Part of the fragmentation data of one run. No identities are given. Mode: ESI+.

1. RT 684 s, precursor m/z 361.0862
> 93.066: 5
> 98.992: 6
> 116.053: 21
> 119.055: 5
> 163.148: 5
> 172.115: 100
> 173.119: 14
> 174.113: 12
> 184.076: 9
> 206.193: 7
> 226.943: 5
> 231.889: 4
> 235.886: 5
> 254.237: 7
> 260.950: 5
> 268.961: 5
> 278.285: 5
> 279.290: 6
> 311.946: 5
> 323.324: 5
> 331.035: 7
> 361.083: 6

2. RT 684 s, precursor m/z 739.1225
> 116.052: 50
> 117.055: 3
> 133.982: 3
> 172.116: 100
> 173.118: 13
> 174.113: 7
> 184.075: 6
> 226.949: 3
> 244.980: 3
> 351.089: 3
> 401.020: 45
> 401.234: 3
> 402.022: 14
> 403.023: 21
> 403.280: 3
> 404.024: 13
> 405.014: 4
> 419.033: 5
> 426.884: 3
> 472.777: 3
> 644.769: 3
> 739.117: 64

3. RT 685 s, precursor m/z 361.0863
> 116.053: 29
> 118.050: 4
> 124.999: 6
> 150.998: 4
> 158.925: 5
> 169.011: 5
> 172.114: 100
> 172.151: 6
> 173.117: 10
> 174.112: 5
> 181.154: 5
> 229.122: 5
> 245.154: 4
> 283.946: 5
> 287.151: 4
> 290.272: 5
> 295.052: 6
> 300.158: 4
> 318.255: 4
> 323.009: 4
> 323.188: 6
> 361.085: 15

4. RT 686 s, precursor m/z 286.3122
> 132.986: 8
> 135.004: 4
> 136.084: 7
> 149.094: 8
> 197.138: 6
> 201.185: 9
> 204.886: 6
> 241.194: 6
> 245.195: 9
> 246.999: 10
> 259.964: 8
> 269.228: 19
> 284.211: 8
> 286.309: 100

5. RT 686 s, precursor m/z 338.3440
> 114.920: 5
> 116.052: 22
> 117.053: 5
> 118.050: 3
> 135.118: 4
> 165.091: 7
> 172.115: 100
> 173.121: 14
> 174.114: 5
> 198.179: 5
> 221.226: 5
> 229.113: 4
> 249.935: 4
> 254.239: 5
> 265.256: 5
> 270.975: 5
> 275.119: 5
> 291.229: 7
> 303.297: 4
> 313.213: 4
> 321.315: 5
> 336.277: 6

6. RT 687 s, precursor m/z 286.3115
> 105.066: 6
> 109.097: 6
> 121.101: 7
> 124.995: 6
> 145.116: 6
> 147.118: 6
> 157.101: 8
> 161.098: 7
> 163.146: 7
> 173.131: 6
> 174.099: 6
> 175.138: 6
> 185.132: 8
> 187.147: 7
> 188.145: 6
> 219.988: 7
> 226.254: 6
> 230.156: 7
> 237.908: 8
> 267.279: 6
> 269.227: 15
> 286.309: 100

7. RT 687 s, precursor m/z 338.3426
> 111.078: 6
> 116.053: 23
> 117.967: 6
> 131.004: 12
> 135.002: 7
> 143.999: 8
> 147.079: 8
> 155.083: 9
> 172.115: 100
> 173.120: 7
> 226.212: 8
> 262.921: 10
> 263.118: 8
> 272.922: 14
> 276.117: 8
> 278.918: 9
> 295.197: 6
> 297.217: 16
> 297.735: 11
> 298.863: 9
> 331.111: 9
> 338.347: 8

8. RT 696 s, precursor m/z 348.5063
> 149.024: 27
> 151.145: 35
> 174.898: 30
> 184.075: 38
> 191.886: 51
> 228.032: 54
> 235.204: 57
> 246.921: 45
> 263.938: 53
> 283.882: 50
> 294.341: 26
> 298.068: 58
> 299.909: 50
> 307.200: 59
> 309.219: 100
> 310.212: 40
> 311.271: 59
> 314.157: 42
> 314.245: 33
> 327.220: 16
> 331.252: 35

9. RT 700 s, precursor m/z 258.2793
> 103.073: 38
> 140.067: 19
> 149.019: 35
> 215.161: 43
> 219.250: 52
> 224.151: 33
> 235.870: 41
> 258.279: 100

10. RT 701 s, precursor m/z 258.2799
> 146.930: 92
> 157.888: 97
> 177.047: 83
> 208.135: 87
> 210.975: 82
> 213.140: 85
> 243.232: 100

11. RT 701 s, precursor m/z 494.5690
> 117.055: 14
> 175.109: 13
> 200.139: 12
> 231.060: 13
> 242.292: 13
> 242.947: 13
> 243.875: 10
> 249.165: 10
> 255.943: 12
> 270.313: 10
> 282.061: 14
> 290.934: 10
> 344.982: 11
> 356.314: 12
> 357.822: 12
> 372.778: 12
> 380.281: 16
> 390.710: 12
> 473.772: 16
> 492.247: 13
> 492.543: 11
> 494.566: 100

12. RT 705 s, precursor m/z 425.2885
> 137.126: 13
> 157.122: 12
> 176.986: 13
> 177.164: 13
> 183.042: 13
> 184.064: 15
> 184.894: 15
> 217.201: 11
> 311.198: 9
> 316.217: 10
> 343.195: 11
> 356.916: 10
> 357.984: 10
> 362.203: 9
> 362.802: 10
> 362.972: 10
> 383.424: 15
> 391.340: 11
> 403.172: 12
> 405.357: 12
> 423.388: 10
> 425.288: 100

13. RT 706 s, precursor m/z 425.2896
> 135.016: 12
> 174.946: 14
> 175.109: 9
> 175.143: 11
> 179.986: 12
> 234.836: 10
> 274.057: 14
> 290.941: 9
> 295.194: 14
> 296.202: 14
> 313.167: 13
> 313.202: 22
> 314.165: 13
> 342.190: 12
> 365.875: 10
> 381.871: 9
> 382.018: 11
> 385.250: 10
> 401.181: 15
> 423.327: 27
> 423.360: 12
> 425.286: 100

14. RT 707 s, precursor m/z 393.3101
> 157.122: 12
> 184.071: 9
> 201.886: 9
> 222.136: 10
> 226.219: 38
> 244.217: 9
> 251.139: 9
> 280.976: 12
> 296.158: 12
> 324.904: 11
> 331.173: 11
> 344.941: 11
> 345.311: 10
> 352.194: 11
> 359.006: 11
> 369.776: 11
> 371.116: 10
> 372.269: 25
> 381.268: 21
> 383.292: 9
> 384.266: 10
> 393.308: 100

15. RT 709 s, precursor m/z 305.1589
> 133.099: 9
> 135.078: 13
> 152.939: 12
> 161.136: 9
> 167.104: 10
> 189.156: 8
> 190.870: 9
> 198.941: 13
> 199.149: 11
> 201.888: 6
> 231.208: 11
> 239.183: 11
> 245.232: 7
> 253.129: 12
> 295.025: 5
> 296.994: 12
> 302.240: 7
> 303.140: 9
> 303.165: 10
> 303.225: 12
> 305.159: 100

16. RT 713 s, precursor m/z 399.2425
> 109.099: 8
> 123.115: 6
> 172.112: 12
> 175.014: 8
> 185.081: 8
> 189.074: 9
> 215.100: 6
> 223.133: 8
> 227.942: 6
> 243.123: 7
> 318.966: 7
> 321.214: 6
> 337.266: 15
> 338.274: 7
> 340.223: 9
> 357.232: 11
> 358.223: 6
> 360.247: 7
> 367.998: 8
> 381.227: 16
> 383.260: 7
> 399.240: 100

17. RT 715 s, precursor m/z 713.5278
> 172.115: 4
> 184.072: 2
> 322.215: 2
> 337.271: 4
> 339.222: 8
> 340.224: 2
> 357.233: 4
> 358.234: 3
> 369.225: 1
> 371.248: 2
> 381.231: 27
> 382.235: 10
> 383.240: 2
> 389.264: 1
> 397.224: 2
> 399.192: 5
> 399.241: 100
> 400.243: 17
> 401.243: 4
> 417.252: 28
> 418.252: 6
> 713.527: 3

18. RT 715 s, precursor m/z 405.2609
> 117.061: 4
> 130.162: 6
> 135.119: 5
> 155.949: 4
> 172.114: 8
> 173.123: 3
> 254.245: 3
> 264.268: 4
> 265.250: 4
> 270.988: 4
> 334.258: 3
> 337.219: 6
> 337.272: 100
> 338.273: 20
> 339.271: 6
> 372.736: 5
> 377.268: 4
> 379.994: 4
> 385.207: 4
> 387.260: 4
> 395.651: 4
> 403.244: 4

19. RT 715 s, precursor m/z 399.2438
> 118.021: 9
> 172.113: 8
> 181.084: 9
> 230.244: 23
> 234.899: 10
> 245.126: 8
> 285.168: 10
> 311.201: 9
> 319.215: 9
> 328.227: 9
> 334.258: 8
> 337.270: 13
> 338.272: 8
> 339.224: 18
> 339.995: 10
> 348.001: 10
> 358.188: 8
> 359.183: 9
> 367.994: 9
> 381.234: 13
> 397.321: 10
> 399.239: 100

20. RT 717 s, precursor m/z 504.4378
> 173.077: 16
> 175.038: 14
> 201.154: 14
> 266.282: 19
> 297.135: 12
> 328.320: 12
> 332.300: 17
> 340.777: 23
> 341.278: 14
> 347.292: 38
> 347.793: 33
> 348.307: 15
> 349.783: 12
> 350.301: 21
> 355.252: 12
> 356.301: 16
> 357.800: 14
> 366.264: 16
> 367.260: 13
> 437.738: 13
> 447.035: 16
> 504.434: 100

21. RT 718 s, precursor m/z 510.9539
> 207.137: 7
> 249.256: 7
> 267.179: 7
> 310.304: 12
> 322.212: 6
> 328.320: 13
> 329.332: 7
> 336.259: 13
> 347.293: 31
> 347.796: 37
> 348.294: 8
> 349.287: 6
> 354.267: 16
> 356.298: 24
> 356.801: 12
> 366.266: 33
> 367.272: 8
> 369.212: 9
> 372.275: 10
> 384.283: 22
> 478.097: 7
> 510.952: 100

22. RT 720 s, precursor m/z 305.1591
> 122.104: 12
> 124.120: 7
> 151.152: 12
> 153.069: 11
> 153.101: 13
> 166.986: 13
> 181.055: 9
> 220.881: 9
> 259.884: 9
> 269.229: 5
> 272.146: 10
> 283.118: 11
> 285.219: 8
> 303.227: 5
> 303.265: 9
> 305.158: 100

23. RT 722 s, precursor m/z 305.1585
> 135.007: 6
> 140.947: 11
> 157.107: 8
> 161.128: 9
> 166.023: 9
> 189.167: 6
> 207.065: 9
> 217.958: 5
> 218.911: 10
> 259.243: 11
> 285.209: 7
> 305.155: 100

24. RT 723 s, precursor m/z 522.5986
> 109.101: 14
> 135.102: 8
> 150.122: 18
> 184.072: 10
> 184.897: 8
> 204.095: 7
> 225.133: 8
> 258.954: 9
> 270.317: 9
> 278.290: 9
> 344.960: 11
> 350.314: 10
> 351.308: 12
> 365.875: 9
> 378.925: 11
> 393.054: 8
> 404.120: 9
> 462.290: 8
> 519.560: 8
> 520.395: 8
> 520.595: 8
> 522.599: 100

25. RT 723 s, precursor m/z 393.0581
> 101.952: 9
> 116.050: 26
> 128.145: 17
> 129.992: 9
> 130.022: 9
> 172.115: 100
> 173.117: 13
> 174.109: 8
> 184.070: 8
> 184.889: 10
> 204.089: 27
> 205.088: 10
> 229.194: 10
> 245.164: 9
> 300.075: 8
> 334.011: 9
> 338.196: 11
> 349.064: 9
> 350.310: 13
> 354.293: 9
> 369.963: 9
> 393.055: 80

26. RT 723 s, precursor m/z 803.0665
> 116.053: 27
> 117.055: 3
> 118.048: 4
> 172.114: 64
> 173.115: 9
> 174.111: 9
> 184.072: 7
> 199.001: 3
> 342.749: 3
> 350.307: 5
> 393.063: 4
> 432.995: 100
> 433.995: 21
> 434.992: 54
> 435.998: 13
> 471.106: 27
> 472.107: 9
> 473.101: 17
> 474.092: 4
> 477.328: 4
> 639.073: 4
> 803.070: 5

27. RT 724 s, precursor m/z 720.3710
> 107.969: 4
> 116.055: 16
> 128.141: 4
> 137.094: 3
> 156.985: 4
> 172.115: 47
> 184.073: 17
> 185.075: 4
> 194.928: 3
> 204.086: 7
> 350.265: 4
> 350.303: 35
> 351.308: 10
> 352.302: 6
> 393.056: 100
> 394.060: 28
> 395.057: 14
> 396.058: 3
> 412.069: 4
> 524.835: 3
> 682.427: 3
> 717.574: 4

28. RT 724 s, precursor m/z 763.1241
> 116.055: 17
> 172.115: 36
> 173.115: 11
> 174.109: 5
> 184.075: 8
> 185.077: 6
> 204.086: 9
> 252.867: 6
> 339.287: 6
> 393.055: 100
> 394.057: 15
> 395.054: 15
> 404.108: 5
> 412.845: 7
> 433.249: 5
> 484.892: 6
> 518.970: 6
> 554.453: 5
> 579.640: 7
> 615.941: 6
> 675.794: 5
> 726.422: 6

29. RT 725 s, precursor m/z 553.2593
> 109.099: 16
> 158.966: 11
> 161.093: 14
> 215.129: 12
> 226.958: 12
> 236.936: 11
> 264.268: 16
> 265.279: 11
> 280.259: 11
> 334.946: 13
> 345.108: 10
> 356.067: 12
> 420.286: 13
> 481.030: 11
> 509.327: 16
> 538.431: 11
> 541.822: 11
> 550.310: 12
> 550.625: 30
> 551.192: 13
> 551.640: 21
> 553.253: 100

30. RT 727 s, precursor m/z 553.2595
> 156.952: 7
> 175.151: 8
> 198.140: 6
> 252.273: 6
> 265.211: 8
> 294.960: 7
> 311.911: 5
> 318.888: 5
> 403.700: 7
> 419.193: 9
> 420.182: 13
> 445.294: 5
> 447.982: 9
> 492.539: 6
> 510.171: 8
> 550.316: 9
> 550.635: 7
> 551.333: 5
> 551.392: 7
> 551.434: 5
> 551.625: 7
> 553.255: 100

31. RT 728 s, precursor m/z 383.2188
> 116.052: 25
> 117.059: 7
> 150.966: 6
> 156.140: 7
> 169.992: 8
> 172.116: 83
> 173.092: 9
> 173.116: 8
> 215.123: 6
> 267.019: 7
> 267.175: 10
> 272.875: 8
> 277.226: 11
> 279.227: 9
> 305.265: 6
> 335.741: 11
> 341.167: 14
> 342.200: 7
> 376.283: 7
> 379.095: 6
> 381.307: 10
> 383.216: 100

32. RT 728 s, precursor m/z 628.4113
> 116.051: 12
> 173.082: 9
> 237.067: 8
> 265.250: 11
> 298.956: 11
> 306.243: 10
> 338.276: 10
> 339.279: 19
> 341.299: 11
> 343.221: 11
> 350.266: 12
> 350.303: 13
> 356.905: 10
> 423.974: 9
> 471.099: 12
> 479.281: 11
> 548.289: 11
> 558.561: 8
> 624.883: 9
> 625.301: 10
> 625.410: 13
> 628.407: 100

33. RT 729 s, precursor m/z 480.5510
> 116.054: 16
> 116.075: 14
> 140.140: 14
> 172.110: 17
> 173.121: 14
> 197.205: 12
> 204.085: 28
> 257.307: 14
> 258.183: 12
> 269.026: 11
> 299.823: 11
> 310.829: 15
> 341.178: 14
> 341.233: 12
> 345.892: 12
> 439.132: 68
> 440.138: 17
> 441.128: 35
> 441.301: 16
> 443.122: 12
> 478.348: 18
> 480.550: 100

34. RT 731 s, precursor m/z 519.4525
> 107.007: 10
> 127.097: 8
> 135.009: 9
> 184.886: 7
> 215.179: 10
> 268.295: 7
> 270.310: 7
> 283.138: 10
> 300.064: 8
> 314.994: 6
> 335.248: 9
> 350.277: 10
> 359.190: 7
> 379.211: 8
> 389.845: 6
> 397.141: 12
> 477.292: 11
> 477.323: 8
> 480.310: 7
> 517.158: 7
> 517.329: 6
> 519.448: 100

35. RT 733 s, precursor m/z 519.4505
> 122.934: 28
> 224.986: 21
> 243.058: 25
> 244.979: 34
> 270.317: 28
> 309.210: 24
> 310.324: 21
> 328.920: 21
> 338.855: 29
> 340.876: 21
> 340.909: 34
> 381.964: 24
> 452.344: 20
> 459.303: 20
> 459.401: 41
> 475.303: 23
> 477.329: 24
> 478.345: 28
> 481.322: 26
> 516.958: 24
> 517.397: 27
> 519.445: 100

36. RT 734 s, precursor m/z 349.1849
> 107.083: 10
> 180.900: 10
> 185.072: 11
> 190.101: 9
> 229.140: 9
> 236.923: 9
> 264.129: 10
> 264.951: 14
> 265.263: 8
> 277.282: 6
> 289.251: 9
> 309.219: 11
> 310.752: 16
> 311.241: 10
> 347.177: 12
> 347.250: 19
> 347.300: 10
> 349.183: 100

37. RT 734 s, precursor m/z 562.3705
> 91.055: 10
> 196.113: 23
> 227.069: 10
> 256.255: 19
> 257.272: 10
> 260.078: 12
> 262.073: 10
> 281.145: 12
> 282.161: 11
> 323.194: 24
> 324.097: 11
> 383.280: 11
> 496.352: 13
> 497.023: 13
> 501.260: 11
> 521.384: 11
> 549.109: 11
> 559.431: 36
> 560.272: 26
> 560.438: 26
> 560.514: 14
> 562.367: 100

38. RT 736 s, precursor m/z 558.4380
> 102.092: 13
> 121.009: 10
> 175.119: 9
> 256.263: 100
> 257.265: 22
> 323.200: 11
> 335.252: 11
> 336.931: 9
> 352.904: 11
> 362.847: 9
> 372.778: 11
> 384.192: 11
> 422.819: 9
> 439.130: 10
> 441.322: 9
> 448.374: 15
> 494.325: 12
> 547.357: 9
> 555.437: 14
> 556.249: 10
> 556.507: 18
> 558.435: 65

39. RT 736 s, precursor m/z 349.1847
> 123.113: 7
> 150.039: 9
> 156.972: 5
> 167.996: 7
> 174.128: 5
> 176.888: 6
> 184.072: 11
> 233.937: 8
> 302.905: 7
> 309.229: 9
> 311.228: 13
> 325.216: 11
> 326.229: 6
> 327.225: 11
> 329.239: 6
> 347.281: 4
> 347.311: 7
> 349.183: 100

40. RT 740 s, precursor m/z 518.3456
> 95.089: 13
> 109.103: 11
> 167.145: 8
> 210.115: 9
> 243.151: 11
> 246.874: 11
> 284.264: 14
> 290.069: 10
> 300.040: 11
> 310.871: 14
> 330.257: 8
> 338.196: 13
> 438.283: 12
> 453.186: 8
> 479.185: 9
> 507.352: 14
> 513.083: 11
> 515.352: 9
> 515.400: 11
> 516.385: 14
> 516.457: 9
> 518.341: 100

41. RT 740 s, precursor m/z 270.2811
> 105.073: 8
> 107.081: 5
> 119.086: 8
> 121.103: 7
> 133.108: 7
> 135.118: 9
> 147.113: 7
> 163.148: 5
> 175.157: 8
> 176.145: 6
> 176.970: 7
> 187.147: 9
> 187.801: 5
> 187.855: 4
> 198.187: 10
> 215.170: 7
> 215.191: 5
> 227.184: 7
> 229.227: 6
> 270.277: 100

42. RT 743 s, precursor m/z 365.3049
> 123.124: 8
> 152.147: 9
> 153.168: 14
> 158.963: 11
> 183.799: 6
> 184.070: 10
> 237.917: 12
> 264.107: 7
> 265.269: 11
> 284.295: 7
> 309.226: 6
> 318.870: 8
> 321.145: 10
> 327.231: 14
> 331.209: 7
> 346.744: 14
> 350.273: 11
> 362.699: 14
> 363.165: 8
> 363.268: 7
> 365.302: 100

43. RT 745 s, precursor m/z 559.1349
> 135.002: 11
> 173.083: 8
> 214.120: 13
> 214.161: 10
> 256.261: 21
> 257.268: 10
> 301.207: 10
> 304.167: 10
> 321.176: 9
> 388.201: 9
> 388.852: 10
> 391.135: 10
> 420.845: 9
> 424.892: 10
> 429.173: 10
> 429.326: 10
> 492.132: 12
> 514.834: 9
> 516.104: 12
> 538.532: 10
> 556.103: 12
> 559.131: 100

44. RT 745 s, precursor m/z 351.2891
> 123.077: 9
> 127.095: 12
> 159.963: 12
> 163.140: 13
> 184.071: 21
> 209.086: 13
> 264.268: 13
> 301.749: 12
> 309.213: 12
> 310.229: 11
> 311.303: 13
> 312.223: 10
> 314.288: 14
> 319.752: 17
> 327.226: 10
> 331.324: 10
> 336.178: 11
> 348.956: 10
> 349.182: 100
> 349.231: 11
> 349.279: 10
> 351.288: 23

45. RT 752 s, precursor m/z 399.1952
> 104.108: 11
> 116.054: 21
> 118.048: 12
> 172.116: 100
> 172.161: 12
> 173.119: 10
> 175.114: 9
> 184.067: 10
> 212.160: 10
> 255.211: 11
> 265.266: 14
> 266.197: 10
> 271.149: 9
> 315.037: 10
> 319.941: 11
> 334.237: 9
> 337.984: 11
> 357.240: 13
> 357.281: 9
> 378.275: 12
> 397.241: 12
> 399.195: 26

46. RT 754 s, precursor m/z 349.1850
> 130.970: 10
> 163.146: 11
> 167.995: 10
> 168.997: 19
> 184.886: 10
> 204.083: 10
> 205.117: 9
> 208.980: 8
> 214.179: 11
> 264.123: 10
> 288.242: 9
> 289.253: 10
> 306.275: 10
> 307.188: 12
> 309.217: 10
> 311.244: 8
> 325.048: 10
> 326.061: 11
> 327.230: 10
> 347.189: 8
> 347.319: 11
> 349.182: 100

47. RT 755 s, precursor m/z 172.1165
> 116.050: 100
> 138.978: 88

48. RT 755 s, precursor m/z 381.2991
> 105.070: 5
> 113.019: 4
> 172.112: 9
> 173.118: 11
> 174.110: 4
> 185.065: 4
> 220.011: 4
> 240.268: 4
> 244.986: 3
> 269.137: 5
> 329.744: 5
> 336.149: 3
> 337.344: 3
> 339.181: 4
> 340.219: 4
> 343.018: 6
> 350.799: 5
> 362.768: 5
> 366.263: 5
> 366.347: 3
> 367.224: 3
> 381.298: 100

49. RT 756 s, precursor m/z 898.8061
> 123.936: 10
> 125.002: 10
> 172.115: 16
> 226.949: 11
> 244.986: 10
> 280.949: 10
> 291.936: 9
> 415.145: 9
> 511.345: 9
> 522.597: 100
> 523.600: 40
> 583.461: 9
> 607.043: 9
> 615.499: 10
> 616.968: 10
> 626.890: 10
> 646.302: 11
> 698.476: 10
> 746.877: 12
> 856.731: 9
> 889.585: 9
> 895.710: 9

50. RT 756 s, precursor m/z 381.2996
> 95.085: 4
> 107.965: 3
> 122.097: 5
> 135.004: 5
> 175.958: 5
> 185.013: 4
> 211.056: 4
> 214.252: 3
> 218.102: 4
> 254.280: 3
> 264.262: 4
> 315.012: 3
> 332.253: 4
> 339.188: 4
> 341.281: 5
> 347.337: 4
> 359.243: 4
> 379.188: 4
> 379.219: 4
> 379.258: 6
> 379.311: 4
> 381.297: 100

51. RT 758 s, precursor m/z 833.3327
> 172.115: 19
> 184.072: 35
> 185.075: 5
> 286.976: 3
> 287.026: 4
> 382.061: 4
> 395.158: 3
> 415.185: 5
> 439.131: 100
> 440.137: 28
> 441.130: 79
> 442.132: 21
> 443.127: 11
> 455.133: 6
> 475.086: 3
> 652.600: 5
> 776.577: 5
> 778.586: 3
> 830.675: 5
> 830.731: 5
> 831.323: 6
> 831.694: 14

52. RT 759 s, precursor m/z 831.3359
> 116.054: 18
> 140.143: 6
> 172.115: 45
> 173.118: 6
> 184.073: 39
> 216.937: 7
> 285.032: 4
> 382.062: 5
> 415.189: 10
> 438.492: 4
> 439.131: 100
> 440.133: 22
> 441.129: 57
> 441.209: 6
> 442.132: 11
> 442.866: 4
> 614.173: 4
> 649.524: 5
> 689.652: 4
> 827.698: 4
> 828.688: 4
> 829.699: 6

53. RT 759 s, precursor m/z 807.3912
> 116.052: 9
> 117.057: 2
> 150.124: 1
> 172.115: 22
> 173.120: 3
> 184.074: 3
> 200.948: 2
> 204.087: 2
> 211.097: 1
> 243.074: 1
> 244.082: 2
> 300.142: 2
> 301.150: 1
> 415.188: 100
> 416.190: 23
> 417.184: 13
> 418.186: 4
> 803.638: 1
> 805.560: 1

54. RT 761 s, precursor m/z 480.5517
> 116.053: 10
> 158.973: 9
> 202.072: 10
> 204.077: 8
> 229.200: 7
> 242.283: 7
> 256.296: 9
> 259.130: 7
> 283.266: 9
> 306.250: 7
> 403.220: 10
> 411.890: 9
> 415.172: 7
> 439.135: 34
> 440.136: 12
> 441.124: 7
> 477.331: 10
> 477.475: 7
> 478.341: 8
> 478.441: 7
> 478.523: 8
> 480.547: 100

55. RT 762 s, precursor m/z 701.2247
> 111.078: 17
> 116.053: 29
> 117.057: 15
> 172.115: 100
> 184.075: 75
> 193.054: 15
> 204.089: 21
> 226.953: 18
> 254.909: 15
> 299.997: 21
> 301.998: 15
> 318.010: 16
> 320.000: 43
> 357.291: 23
> 365.296: 18
> 439.135: 23
> 471.105: 29
> 473.095: 19
> 474.102: 27
> 563.533: 39
> 699.486: 21
> 701.217: 99

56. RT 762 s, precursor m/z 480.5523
> 109.099: 7
> 157.079: 8
> 168.995: 7
> 191.003: 7
> 227.258: 9
> 242.293: 9
> 285.017: 6
> 295.032: 10
> 299.989: 7
> 307.191: 7
> 319.194: 7
> 417.166: 7
> 438.300: 6
> 439.130: 18
> 442.146: 8
> 476.983: 7
> 477.304: 8
> 477.338: 10
> 477.392: 7
> 478.439: 9
> 478.467: 8
> 480.549: 100

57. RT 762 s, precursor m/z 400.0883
> 124.995: 19
> 131.063: 10
> 184.074: 13
> 185.075: 10
> 196.864: 12
> 214.155: 11
> 233.191: 12
> 234.156: 10
> 264.264: 24
> 265.976: 11
> 285.891: 12
> 310.309: 100
> 311.315: 22
> 337.994: 16
> 341.181: 16
> 357.985: 11
> 371.968: 11
> 378.007: 15
> 383.876: 11
> 397.290: 19
> 397.427: 10
> 398.301: 19

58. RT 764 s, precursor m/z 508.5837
> 143.107: 8
> 183.045: 7
> 205.927: 8
> 228.228: 10
> 244.980: 10
> 256.255: 8
> 270.226: 8
> 374.879: 8
> 382.088: 8
> 426.140: 8
> 436.290: 11
> 439.430: 10
> 448.353: 10
> 455.758: 11
> 461.336: 7
> 465.333: 9
> 491.894: 8
> 492.371: 10
> 493.551: 7
> 503.768: 9
> 506.471: 9
> 508.580: 100

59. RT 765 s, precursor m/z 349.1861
> 165.920: 13
> 167.990: 8
> 184.073: 10
> 229.194: 8
> 247.152: 8
> 264.268: 16
> 281.897: 10
> 300.803: 8
> 311.236: 7
> 318.156: 11
> 333.204: 7
> 347.259: 6
> 349.184: 100

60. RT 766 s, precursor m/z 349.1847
> 184.072: 14
> 197.969: 9
> 256.268: 11
> 266.860: 7
> 302.272: 13
> 309.205: 15
> 310.310: 11
> 311.243: 8
> 347.025: 8
> 347.174: 24
> 347.285: 8
> 347.337: 20
> 349.185: 100

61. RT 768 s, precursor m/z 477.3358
> 121.020: 20
> 135.001: 25
> 167.998: 21
> 173.079: 14
> 217.098: 16
> 224.146: 16
> 226.212: 22
> 271.982: 15
> 342.134: 18
> 352.886: 14
> 382.077: 16
> 436.885: 15
> 437.305: 15
> 439.126: 15
> 439.280: 14
> 439.314: 15
> 472.673: 19
> 474.410: 28
> 475.086: 18
> 475.147: 19
> 475.324: 64
> 477.329: 100

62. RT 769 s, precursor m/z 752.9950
> 146.982: 24
> 216.921: 15
> 218.920: 16
> 233.222: 14
> 244.195: 14
> 283.255: 13
> 386.916: 16
> 400.094: 14
> 422.886: 14
> 430.924: 18
> 551.313: 19
> 560.524: 14
> 573.491: 14
> 590.571: 14
> 611.564: 19
> 619.527: 15
> 696.500: 17
> 709.511: 28
> 710.533: 20
> 749.541: 14
> 750.516: 17
> 752.988: 100

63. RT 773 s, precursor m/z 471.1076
> 116.055: 13
> 118.049: 8
> 172.117: 51
> 187.190: 7
> 190.126: 8
> 195.924: 6
> 200.953: 25
> 229.068: 6
> 268.019: 8
> 270.029: 8
> 286.029: 9
> 294.055: 8
> 301.290: 6
> 335.219: 6
> 336.916: 6
> 409.346: 6
> 409.390: 9
> 424.372: 7
> 468.465: 12
> 468.533: 7
> 469.390: 9
> 471.107: 100

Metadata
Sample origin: Streptococcus parasanguinis
Instrument: maXis
This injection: material: biofilm extract
Dataset: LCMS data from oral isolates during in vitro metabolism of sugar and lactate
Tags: oral bacteria
